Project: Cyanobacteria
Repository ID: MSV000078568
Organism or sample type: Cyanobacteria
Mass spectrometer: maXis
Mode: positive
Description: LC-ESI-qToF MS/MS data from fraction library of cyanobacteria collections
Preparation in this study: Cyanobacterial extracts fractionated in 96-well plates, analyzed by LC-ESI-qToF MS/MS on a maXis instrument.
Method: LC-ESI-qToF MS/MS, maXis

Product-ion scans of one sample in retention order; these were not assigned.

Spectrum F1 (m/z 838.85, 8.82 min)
226.95; 100 / 566.89; 50 / 702.86; 32 / 362.92; 28 / 430.91; 27 / 634.88; 17 / 158.96; 17 / 294.94; 11 / 498.89; 10 / 770.85; 10 /
568.88; 8 / 227.96; 7 / 568.92; 7 / 567.90; 6

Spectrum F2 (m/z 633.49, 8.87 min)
633.48; 100 / 226.95; 92 / 430.91; 68 / 362.92; 66 / 158.96; 31 / 631.47; 30 / 294.94; 28 / 329.24; 22 / 498.90; 20 / 327.23; 18 /
353.24; 16 / 633.41; 15 / 328.23; 15 / 354.24; 10

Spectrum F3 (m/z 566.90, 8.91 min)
226.95; 100 / 362.93; 92 / 430.91; 39 / 294.94; 26 / 158.96; 24 / 363.93; 20 / 205.57; 9 / 566.58; 8 / 498.90; 7 / 220.02; 7 /
314.53; 7 / 361.17; 7 / 230.93; 7 / 467.93; 7

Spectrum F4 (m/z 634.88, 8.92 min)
226.95; 100 / 430.92; 71 / 362.92; 66 / 158.96; 43 / 327.23; 41 / 498.90; 35 / 363.93; 29 / 632.47; 22 / 431.92; 22 / 227.95; 19 /
328.23; 16 / 634.49; 16 / 428.93; 13 / 90.98; 13

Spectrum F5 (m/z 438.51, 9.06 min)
438.50; 100 / 329.24; 3 / 301.16; 3 / 420.38; 3 / 390.00; 2 / 438.79; 2 / 389.17; 2 / 302.17; 2 / 401.09; 2 / 406.21; 2 /
344.73; 2 / 399.99; 2 / 398.05; 2 / 371.16; 2

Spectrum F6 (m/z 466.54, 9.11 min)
466.53; 100 / 464.52; 22 / 466.49; 12 / 430.93; 11 / 158.96; 11 / 466.31; 9 / 243.29; 9 / 329.25; 8 / 294.94; 8 / 354.29; 8 /
422.96; 8 / 226.95; 8 / 270.31; 8 / 184.89; 8

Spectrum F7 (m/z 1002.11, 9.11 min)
494.57; 100 / 226.95; 50 / 495.57; 26 / 227.95; 13 / 158.96; 12 / 702.86; 12 / 430.90; 11 / 456.84; 9 / 353.92; 9 / 472.90; 9 /
634.90; 9 / 838.85; 8 / 566.89; 8 / 590.83; 8

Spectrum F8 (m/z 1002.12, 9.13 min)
494.56; 100 / 495.57; 40 / 226.95; 23 / 496.57; 13 / 702.87; 10 / 634.88; 10 / 838.85; 9 / 362.93; 9 / 770.86; 9 / 158.96; 8 /
370.95; 8 / 864.78; 8 / 52.60; 7 / 548.35; 7

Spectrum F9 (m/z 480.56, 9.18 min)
480.55; 100 / 441.30; 9 / 255.29; 6 / 243.29; 6 / 256.27; 5 / 313.11; 5 / 184.89; 5 / 226.94; 5 / 480.45; 5 / 286.32; 5 /
478.52; 5 / 480.88; 5 / 228.95; 5 / 270.92; 5

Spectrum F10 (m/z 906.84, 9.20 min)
226.95; 100 / 362.93; 18 / 634.88; 18 / 702.86; 14 / 770.85; 12 / 158.96; 9 / 430.91; 8 / 294.94; 8 / 635.87; 7 / 498.90; 7 /
227.95; 7 / 566.89; 6 / 556.80; 5 / 494.58; 4

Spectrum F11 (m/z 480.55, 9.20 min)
480.55; 100 / 441.29; 9 / 242.29; 7 / 413.29; 6 / 228.23; 5 / 480.89; 5 / 243.94; 5 / 318.01; 5 / 478.50; 5 / 312.32; 5 /
385.22; 4 / 430.93; 4 / 268.11; 4

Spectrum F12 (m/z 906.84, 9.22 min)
226.95; 100 / 770.85; 40 / 634.88; 38 / 362.93; 31 / 498.90; 24 / 430.91; 20 / 702.85; 15 / 294.94; 13 / 838.84; 13 / 158.96; 13 /
566.89; 12 / 65.61; 10 / 525.18; 9 / 903.55; 9

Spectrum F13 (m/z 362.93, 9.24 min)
226.95; 100 / 158.96; 62 / 361.20; 5 / 228.95; 4 / 158.89; 4 / 297.03; 4 / 129.00; 4 / 227.02; 4 / 294.94; 4 / 363.15; 4 /
160.97; 4 / 361.37; 4 / 111.31; 3 / 156.99; 3

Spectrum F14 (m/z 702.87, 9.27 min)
430.91; 100 / 226.95; 99 / 158.96; 59 / 498.90; 23 / 362.93; 21 / 634.87; 17 / 431.92; 10 / 566.90; 9 / 294.94; 9 / 227.95; 7 /
432.93; 7 / 494.71; 6 / 226.92; 6 / 623.82; 6

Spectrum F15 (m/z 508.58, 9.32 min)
508.58; 100 / 226.94; 6 / 508.67; 6 / 256.26; 5 / 451.79; 5 / 506.53; 5 / 506.57; 4 / 451.82; 4 / 506.44; 4 / 116.11; 3 /
464.57; 3 / 235.49; 3 / 456.83; 3 / 158.96; 3

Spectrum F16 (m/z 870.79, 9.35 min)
226.95; 100 / 158.96; 34 / 362.92; 34 / 430.91; 26 / 702.87; 22 / 634.88; 17 / 215.15; 13 / 404.92; 11 / 327.29; 10 / 389.85; 10 /
831.28; 10 / 431.93; 9 / 803.88; 9 / 815.94; 9

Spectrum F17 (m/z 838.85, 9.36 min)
226.95; 100 / 362.92; 44 / 430.91; 38 / 566.89; 36 / 498.90; 27 / 702.87; 26 / 158.96; 23 / 634.88; 23 / 294.93; 20 / 770.85; 15 /
227.96; 13 / 431.91; 13 / 772.84; 12 / 228.95; 9

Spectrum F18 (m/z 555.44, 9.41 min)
327.23; 100 / 555.43; 58 / 328.23; 25 / 226.95; 15 / 430.92; 8 / 555.33; 8 / 508.54; 7 / 352.90; 6 / 552.59; 5 / 138.47; 5 /
553.66; 5 / 283.01; 5 / 552.38; 5 / 354.89; 5

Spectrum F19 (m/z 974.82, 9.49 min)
226.95; 100 / 362.93; 75 / 838.83; 45 / 430.91; 36 / 702.86; 36 / 294.94; 32 / 634.86; 27 / 494.56; 26 / 566.90; 24 / 906.84; 23 /
420.89; 14 / 431.08; 13 / 770.85; 13 / 839.35; 13

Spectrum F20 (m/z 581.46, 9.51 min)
327.23; 100 / 581.45; 56 / 328.23; 29 / 329.23; 9 / 277.21; 7 / 379.91; 5 / 226.95; 4 / 158.33; 4 / 147.11; 4 / 227.95; 4 /
327.31; 3 / 302.87; 3 / 330.24; 3 / 515.89; 3

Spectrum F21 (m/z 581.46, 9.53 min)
327.23; 100 / 581.46; 54 / 328.23; 23 / 226.95; 13 / 327.29; 6 / 301.22; 5 / 466.06; 5 / 189.13; 5 / 579.61; 5 / 135.12; 5 /
282.33; 5 / 129.06; 4 / 200.96; 4 / 447.91; 4

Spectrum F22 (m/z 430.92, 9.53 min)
226.95; 100 / 158.96; 22 / 227.96; 10 / 362.92; 10 / 428.73; 5 / 159.96; 4 / 429.24; 4 / 183.13; 4 / 294.93; 4 / 429.32; 4 /
310.29; 3 / 320.87; 3 / 431.19; 3 / 229.36; 3

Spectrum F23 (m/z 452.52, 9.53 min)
452.52; 100 / 260.04; 10 / 252.88; 8 / 301.17; 8 / 228.23; 7 / 449.21; 7 / 381.30; 7 / 452.28; 7 / 226.95; 7 / 422.76; 6

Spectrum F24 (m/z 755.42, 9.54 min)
711.38; 100 / 712.39; 58 / 710.39; 37 / 713.39; 17 / 695.35; 8 / 709.39; 4 / 696.35; 3 / 714.39; 3 / 752.41; 2 / 655.32; 2 /
694.35; 1 / 697.35; 1 / 632.43; 1 / 751.41; 1

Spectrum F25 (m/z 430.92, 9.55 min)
226.95; 100 / 158.96; 16 / 294.94; 12 / 252.88; 6 / 227.95; 3 / 147.12; 3 / 163.53; 3 / 228.95; 3 / 431.28; 3 / 267.13; 3 /
90.98; 3 / 95.65; 3 / 125.81; 2 / 387.25; 2

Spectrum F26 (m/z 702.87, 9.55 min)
226.95; 100 / 430.91; 88 / 158.96; 43 / 345.16; 39 / 289.10; 35 / 362.93; 33 / 401.23; 26 / 147.12; 20 / 566.89; 20 / 431.92; 19 /
498.91; 18 / 294.94; 15 / 346.16; 11 / 361.16; 11

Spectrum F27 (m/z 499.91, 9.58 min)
226.95; 100 / 496.58; 43 / 362.93; 38 / 497.57; 26 / 158.96; 25 / 294.93; 14 / 362.25; 6 / 90.98; 6 / 227.96; 5 / 498.38; 5 /
430.90; 5 / 467.31; 5 / 184.89; 5 / 496.82; 4

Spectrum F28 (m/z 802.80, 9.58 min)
226.95; 100 / 158.96; 37 / 430.91; 32 / 362.93; 30 / 498.90; 28 / 566.89; 22 / 634.87; 17 / 770.86; 14 / 554.84; 12 / 506.08; 11 /
429.10; 10 / 606.35; 10 / 218.12; 9 / 464.32; 9

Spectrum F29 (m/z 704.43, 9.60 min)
226.95; 100 / 704.43; 81 / 430.92; 65 / 345.16; 62 / 362.92; 38 / 158.96; 34 / 147.12; 31 / 289.10; 26 / 498.90; 20 / 417.19; 20 /
401.22; 18 / 290.10; 17 / 566.89; 16 / 189.16; 15

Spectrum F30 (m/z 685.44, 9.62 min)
685.43; 100 / 226.95; 6 / 200.95; 2 / 685.71; 2 / 685.34; 1 / 585.51; 1 / 398.83; 1 / 669.16; 1 / 682.42; 1 / 230.92; 1 /
683.40; 1 / 216.92; 1 / 363.93; 1 / 664.50; 1
